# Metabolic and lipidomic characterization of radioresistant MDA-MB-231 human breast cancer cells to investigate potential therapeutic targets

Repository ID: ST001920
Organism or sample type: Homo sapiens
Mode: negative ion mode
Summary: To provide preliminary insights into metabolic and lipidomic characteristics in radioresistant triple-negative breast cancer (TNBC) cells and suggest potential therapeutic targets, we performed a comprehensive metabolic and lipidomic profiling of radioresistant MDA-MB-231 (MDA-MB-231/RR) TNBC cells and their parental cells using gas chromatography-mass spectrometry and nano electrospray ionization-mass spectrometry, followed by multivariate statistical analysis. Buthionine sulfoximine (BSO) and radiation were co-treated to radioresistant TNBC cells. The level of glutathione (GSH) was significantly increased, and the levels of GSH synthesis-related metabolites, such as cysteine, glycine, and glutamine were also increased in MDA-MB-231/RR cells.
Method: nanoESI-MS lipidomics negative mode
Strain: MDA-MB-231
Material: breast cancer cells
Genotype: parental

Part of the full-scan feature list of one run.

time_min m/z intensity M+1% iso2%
1.00 558.1 2.9e3 - -
1.00 607.6 2.5e3 - -
1.00 783.5 2.5e3 - -
1.00 819.5 2.4e3 58 -
1.00 1062.5 2.1e3 102 -
1.00 579.8 2.0e3 - -
1.00 640.3 2.0e3 - -
1.00 846.6 1.9e3 - -
1.00 625.4 1.9e3 - -
1.01 560.6 5.2e3 - -
1.01 567.4 3.1e3 - -
1.01 775.7 2.9e3 - -
1.01 889.6 2.7e3 - -
1.01 1040.6 2.7e3 - -
1.01 831.4 2.7e3 - -
1.01 510.4 2.6e3 - -
1.01 648.0 2.6e3 - -
1.01 1039.5 2.3e3 - -
1.01 1038.2 2.1e3 - -
1.01 804.5 2.0e3 - -
1.01 596.3 4.5e3 - -
1.01 883.6 2.3e3 - -
1.01 592.6 2.3e3 - -
1.01 609.6 4.0e3 - -
1.01 748.6 3.9e3 - -
1.01 819.5 3.1e3 45 -
1.01 1012.4 2.1e3 68 -
1.01 618.9 1.9e3 - -
1.01 785.1 4.3e3 - -
1.01 777.5 2.3e3 - -
1.01 857.6 2.0e3 - -
1.02 791.4 2.2e3 54 -
1.02 813.5 1.9e3 - -
1.02 512.3 1.9e3 - -
1.02 582.9 5.2e3 - -
1.02 757.9 3.0e3 - -
1.02 567.8 3.0e3 - -
1.02 540.2 2.6e3 - -
1.02 622.2 2.4e3 - -
1.02 834.0 2.4e3 - -
